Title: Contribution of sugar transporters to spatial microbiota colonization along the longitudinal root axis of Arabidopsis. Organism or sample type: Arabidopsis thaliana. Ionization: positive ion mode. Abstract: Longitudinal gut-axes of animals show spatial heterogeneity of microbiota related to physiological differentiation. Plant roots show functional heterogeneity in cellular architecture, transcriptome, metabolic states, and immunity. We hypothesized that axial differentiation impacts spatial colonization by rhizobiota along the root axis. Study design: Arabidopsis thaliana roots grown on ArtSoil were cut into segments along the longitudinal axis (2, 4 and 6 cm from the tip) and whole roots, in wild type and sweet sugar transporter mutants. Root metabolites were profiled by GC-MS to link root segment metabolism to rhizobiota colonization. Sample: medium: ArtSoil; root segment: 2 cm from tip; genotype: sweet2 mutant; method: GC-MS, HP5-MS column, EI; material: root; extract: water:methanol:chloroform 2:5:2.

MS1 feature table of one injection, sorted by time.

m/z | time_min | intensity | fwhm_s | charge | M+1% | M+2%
109.1 | 21.19 | 3.6e3 | 3 | - | - | -
157.0 | 21.19 | 3.2e3 | 3 | - | - | -
123.1 | 21.19 | 2.8e3 | 3 | - | - | -
215.1 | 21.19 | 2.5e3 | 3 | - | - | -
138.1 | 21.19 | 2.3e3 | 2 | - | - | -
199.0 | 21.19 | 1.8e3 | 3 | - | - | -
140.0 | 21.19 | 1.6e3 | 3 | - | - | -
98.1 | 21.20 | 6.2e3 | 3 | - | - | -
169.1 | 21.20 | 3.8e3 | 3 | - | - | -
497.4 | 21.20 | 3.5e3 | 2 | 1 | 40 | 13
325.2 | 21.20 | 3.1e3 | 3 | - | - | -
266.2 | 21.20 | 2.4e3 | 3 | - | - | -
116.0 | 21.20 | 2.0e3 | 4 | - | - | -
230.1 | 21.20 | 1.9e3 | 3 | - | - | -
68.0 | 21.20 | 1.6e3 | 4 | - | - | -
243.0 | 21.20 | 1.8e3 | 4 | - | - | -
137.1 | 21.20 | 1.7e3 | 4 | - | - | -
210.0 | 21.21 | 2.3e3 | 4 | - | - | -
111.1 | 21.21 | 1.0e4 | 3 | - | - | -
132.0 | 21.21 | 5.6e3 | 3 | - | - | -
110.1 | 21.21 | 2.0e3 | 3 | - | - | -
324.3 | 21.21 | 3.5e3 | 2 | - | - | -
185.1 | 21.22 | 8.5e3 | 2 | 1 | 20 | -
156.0 | 21.22 | 4.0e3 | 3 | - | - | -
99.1 | 21.22 | 3.4e3 | 3 | - | - | -
414.3 | 21.22 | 2.9e3 | 2 | - | - | -
395.3 | 21.22 | 2.8e3 | 2 | 1 | 39 | -
125.1 | 21.22 | 2.2e3 | 3 | - | - | -
66.9 | 21.25 | 2.0e3 | 8 | - | - | -
194.0 | 21.46 | 1.6e3 | 4 | - | - | -
203.0 | 21.46 | 1.6e3 | 3 | - | - | -
325.0 | 21.47 | 1.5e4 | 2 | 1 | 35 | -
279.1 | 21.47 | 1.3e4 | 2 | - | - | -
265.0 | 21.47 | 1.3e4 | 2 | - | - | -
205.0 | 21.47 | 1.2e4 | 2 | - | - | -
145.1 | 21.47 | 8.2e3 | 2 | - | - | -
489.1 | 21.47 | 7.6e3 | 2 | 1 | 46 | -
461.0 | 21.47 | 7.5e3 | 2 | 1 | 45 | -
193.0 | 21.47 | 6.5e3 | 3 | - | - | -
206.0 | 21.47 | 6.0e3 | 2 | - | - | -
266.0 | 21.47 | 4.5e3 | 2 | - | - | -
219.1 | 21.47 | 4.3e3 | 2 | - | - | -
340.0 | 21.47 | 3.9e3 | 2 | - | - | -
384.9 | 21.47 | 3.3e3 | 2 | 1 | 35 | -
285.0 | 21.47 | 3.2e3 | 2 | 1 | 17 | -
87.0 | 21.47 | 3.0e3 | 3 | - | - | -
210.0 | 21.47 | 2.9e3 | 3 | - | - | -
443.1 | 21.47 | 2.8e3 | 2 | - | - | -
477.0 | 21.47 | 2.6e3 | 2 | 1 | 39 | 28
235.0 | 21.47 | 2.3e3 | 2 | - | - | -
323.0 | 21.47 | 2.3e3 | 2 | - | - | -
533.0 | 21.47 | 2.2e3 | 2 | 1 | 51 | -
225.0 | 21.47 | 2.2e3 | 2 | 1 | 14 | -
386.9 | 21.47 | 1.6e3 | 2 | - | - | -
339.0 | 21.47 | 1.0e4 | 2 | - | - | -
399.0 | 21.47 | 9.8e3 | 2 | 1 | 41 | -
475.0 | 21.47 | 7.5e3 | 2 | 1 | 48 | -
403.0 | 21.47 | 7.4e3 | 2 | 1 | 33 | -
577.2 | 21.47 | 6.2e3 | 2 | 1 | 59 | -
413.0 | 21.47 | 6.1e3 | 2 | - | - | -
280.1 | 21.47 | 5.6e3 | 2 | - | - | -
353.0 | 21.47 | 5.3e3 | 2 | - | - | -
459.0 | 21.47 | 4.6e3 | 2 | - | - | -
251.0 | 21.47 | 4.4e3 | 2 | - | - | -
535.0 | 21.47 | 4.4e3 | 2 | 1 | 43 | -
248.9 | 21.47 | 4.1e3 | 2 | - | - | -
579.2 | 21.47 | 3.1e3 | 2 | 1 | 41 | 25
473.0 | 21.47 | 3.0e3 | 2 | 1 | 47 | -
414.0 | 21.47 | 2.9e3 | 2 | - | - | -
491.0 | 21.47 | 2.8e3 | 2 | 1 | 31 | 20
299.0 | 21.47 | 2.0e3 | 3 | - | - | -
155.0 | 21.47 | 1.9e3 | 3 | - | - | -
161.0 | 21.47 | 1.9e3 | 3 | - | - | -
383.0 | 21.47 | 1.8e3 | 2 | - | - | -
488.0 | 21.47 | 1.8e3 | 2 | - | - | -
549.0 | 21.47 | 1.7e3 | 2 | 1 | 52 | -
310.9 | 21.47 | 1.6e3 | 2 | - | - | -
417.0 | 21.47 | 8.2e3 | 2 | 1 | 27 | 13
487.1 | 21.47 | 3.0e3 | 2 | - | - | -
563.1 | 21.47 | 2.8e3 | 2 | 1 | 45 | 28
462.9 | 21.47 | 2.7e3 | 2 | 1 | 32 | -
460.0 | 21.47 | 2.4e3 | 2 | - | - | -
427.0 | 21.47 | 2.0e3 | 2 | - | - | -
345.0 | 21.47 | 1.6e3 | 2 | - | - | -
216.0 | 21.62 | 2.4e3 | 2 | - | - | -
197.0 | 21.62 | 1.4e4 | 2 | 1 | 22 | 17
135.0 | 21.62 | 9.4e3 | 2 | 1 | 17 | -
541.2 | 21.62 | 2.1e3 | 2 | 1 | 56 | -
391.0 | 21.62 | 1.8e3 | 2 | - | - | -
203.0 | 21.62 | 1.6e3 | 2 | - | - | -
313.0 | 21.62 | 1.6e3 | 2 | - | - | -
218.1 | 21.62 | 8.8e3 | 2 | - | - | -
259.0 | 21.62 | 4.6e3 | 2 | - | - | -
169.0 | 21.62 | 2.7e3 | 2 | - | - | -
143.0 | 21.62 | 2.2e3 | 2 | - | - | -
361.1 | 21.62 | 1.8e3 | 4 | - | - | -
260.0 | 21.62 | 1.6e3 | 2 | - | - | -
129.0 | 21.63 | 1.1e4 | 2 | - | - | -
318.1 | 21.63 | 7.8e3 | 2 | - | - | -
289.1 | 21.63 | 7.0e3 | 2 | 1 | 27 | 24
103.0 | 21.63 | 6.9e3 | 3 | - | - | -
305.1 | 21.63 | 5.5e3 | 2 | - | - | -
205.1 | 21.63 | 5.5e3 | 2 | - | - | -
319.1 | 21.63 | 4.9e3 | 2 | 1 | 32 | -
230.1 | 21.63 | 3.9e3 | 2 | - | - | -
434.2 | 21.63 | 3.4e3 | 1 | - | - | -
343.1 | 21.63 | 2.9e3 | 2 | - | - | -
435.2 | 21.63 | 2.6e3 | 1 | 1 | 24 | -
243.0 | 21.63 | 2.4e3 | 2 | 1 | 27 | -
157.0 | 21.63 | 2.3e3 | 2 | - | - | -
306.1 | 21.63 | 2.2e3 | 2 | - | - | -
344.0 | 21.63 | 1.6e3 | 2 | - | - | -
433.2 | 21.63 | 6.0e3 | 2 | - | - | -
219.0 | 21.63 | 4.4e3 | 2 | 1 | 25 | -
293.1 | 21.63 | 3.2e3 | 2 | - | - | -
233.1 | 21.63 | 2.6e3 | 2 | 1 | 27 | -
231.1 | 21.63 | 2.5e3 | 2 | - | - | -
206.1 | 21.63 | 2.3e3 | 2 | - | - | -
189.0 | 21.63 | 2.1e3 | 3 | - | - | -
271.0 | 21.63 | 1.8e3 | 2 | - | - | -
246.1 | 21.63 | 1.8e3 | 2 | - | - | -
569.3 | 21.63 | 1.7e3 | 2 | 1 | 50 | -
593.3 | 21.63 | 1.6e3 | 2 | - | - | -
204.1 | 21.74 | 5.7e3 | 2 | - | - | -
221.1 | 21.83 | 5.3e3 | 2 | - | - | -
295.1 | 21.83 | 2.1e3 | 2 | - | - | -
299.0 | 21.92 | 2.8e3 | 6 | - | - | -
229.0 | 21.94 | 2.8e3 | 2 | - | - | -
103.0 | 21.95 | 1.1e4 | 2 | - | - | -
129.0 | 21.95 | 1.1e4 | 2 | - | - | -
169.1 | 21.95 | 1.0e4 | 2 | 1 | 17 | 13
271.1 | 21.95 | 9.0e3 | 2 | 1 | 25 | 15
243.1 | 21.95 | 8.7e3 | 2 | 1 | 28 | -
309.1 | 21.95 | 4.4e3 | 1 | 1 | 33 | 21
232.1 | 21.95 | 2.9e3 | 2 | - | - | -
245.1 | 21.95 | 2.8e3 | 2 | - | - | -
101.0 | 21.95 | 2.8e3 | 6 | - | - | -
231.0 | 21.95 | 2.6e3 | 2 | - | - | -
143.0 | 21.95 | 2.5e3 | 2 | - | - | -
235.0 | 21.95 | 2.4e3 | 2 | - | - | -
293.1 | 21.95 | 2.4e3 | 2 | - | - | -
294.1 | 21.95 | 1.9e3 | 2 | - | - | -
104.0 | 21.95 | 1.8e3 | 3 | - | - | -
450.2 | 21.95 | 6.7e3 | 2 | 1 | 40 | 28
319.1 | 21.95 | 3.6e3 | 2 | - | - | -
157.0 | 21.95 | 2.9e3 | 2 | - | - | -
155.0 | 21.95 | 2.0e3 | 3 | - | - | -
236.1 | 21.95 | 1.6e3 | 2 | - | - | -
156.0 | 21.95 | 1.8e3 | 2 | - | - | -
161.0 | 21.98 | 1.7e3 | 5 | - | - | -
116.0 | 21.99 | 1.8e3 | 7 | - | - | -
203.1 | 21.99 | 3.0e3 | 2 | - | - | -
130.0 | 21.99 | 2.7e3 | 4 | - | - | -
332.1 | 21.99 | 2.2e3 | 2 | - | - | -
190.1 | 21.99 | 1.8e3 | 2 | - | - | -
129.1 | 21.99 | 1.1e4 | 2 | - | - | -
218.1 | 21.99 | 9.6e3 | 2 | - | - | -
230.1 | 21.99 | 7.4e3 | 2 | - | - | -
319.1 | 21.99 | 5.3e3 | 2 | - | - | -
243.1 | 21.99 | 3.8e3 | 2 | - | - | -
231.1 | 21.99 | 3.7e3 | 2 | - | - | -
291.1 | 21.99 | 2.6e3 | 2 | - | - | -
233.0 | 21.99 | 1.9e3 | 2 | - | - | -
523.2 | 21.99 | 1.8e3 | 2 | - | - | -
345.1 | 21.99 | 1.7e3 | 2 | - | - | -
361.2 | 21.99 | 9.1e3 | 2 | 1 | 34 | 22
305.1 | 21.99 | 6.8e3 | 2 | - | - | -
433.2 | 21.99 | 6.5e3 | 2 | - | - | -
265.0 | 21.99 | 6.3e3 | 2 | 1 | 26 | -
219.1 | 21.99 | 5.1e3 | 3 | 1 | 23 | -
293.1 | 21.99 | 4.2e3 | 2 | 1 | 29 | -
189.0 | 21.99 | 3.8e3 | 2 | - | - | -
434.2 | 21.99 | 3.1e3 | 2 | - | - | -
306.1 | 21.99 | 2.8e3 | 2 | - | - | -
435.2 | 21.99 | 2.3e3 | 1 | 1 | 23 | -
307.1 | 21.99 | 2.2e3 | 2 | - | - | -
320.1 | 21.99 | 2.0e3 | 2 | - | - | -
344.1 | 21.99 | 1.9e3 | 2 | - | - | -
318.1 | 22.00 | 6.4e3 | 2 | - | - | -
156.0 | 22.00 | 2.1e3 | 5 | - | - | -
245.0 | 22.14 | 1.6e3 | 2 | - | - | -
243.1 | 22.14 | 4.3e3 | 4 | 1 | 26 | -
361.1 | 22.15 | 9.6e3 | 2 | 1 | 35 | -
129.0 | 22.15 | 6.0e3 | 4 | - | - | -
271.1 | 22.15 | 3.5e3 | 2 | - | - | -
450.2 | 22.15 | 3.4e3 | 2 | - | - | -
189.0 | 22.15 | 2.7e3 | 4 | - | - | -
109.0 | 22.15 | 2.5e3 | 17 | - | - | -
319.1 | 22.15 | 2.0e3 | 4 | - | - | -
232.0 | 22.15 | 1.6e3 | 6 | - | - | -
205.0 | 22.15 | 1.0e4 | 2 | - | - | -
339.0 | 22.15 | 9.6e3 | 2 | 1 | 38 | -
145.1 | 22.15 | 7.6e3 | 2 | - | - | -
219.0 | 22.15 | 5.5e3 | 3 | - | - | -
206.0 | 22.15 | 5.4e3 | 3 | - | - | -
218.1 | 22.15 | 4.7e3 | 5 | - | - | -
353.1 | 22.15 | 4.7e3 | 2 | - | - | -
459.0 | 22.15 | 3.7e3 | 2 | 1 | 44 | -
251.0 | 22.15 | 3.6e3 | 3 | 1 | 27 | -
323.0 | 22.15 | 2.4e3 | 2 | - | - | -
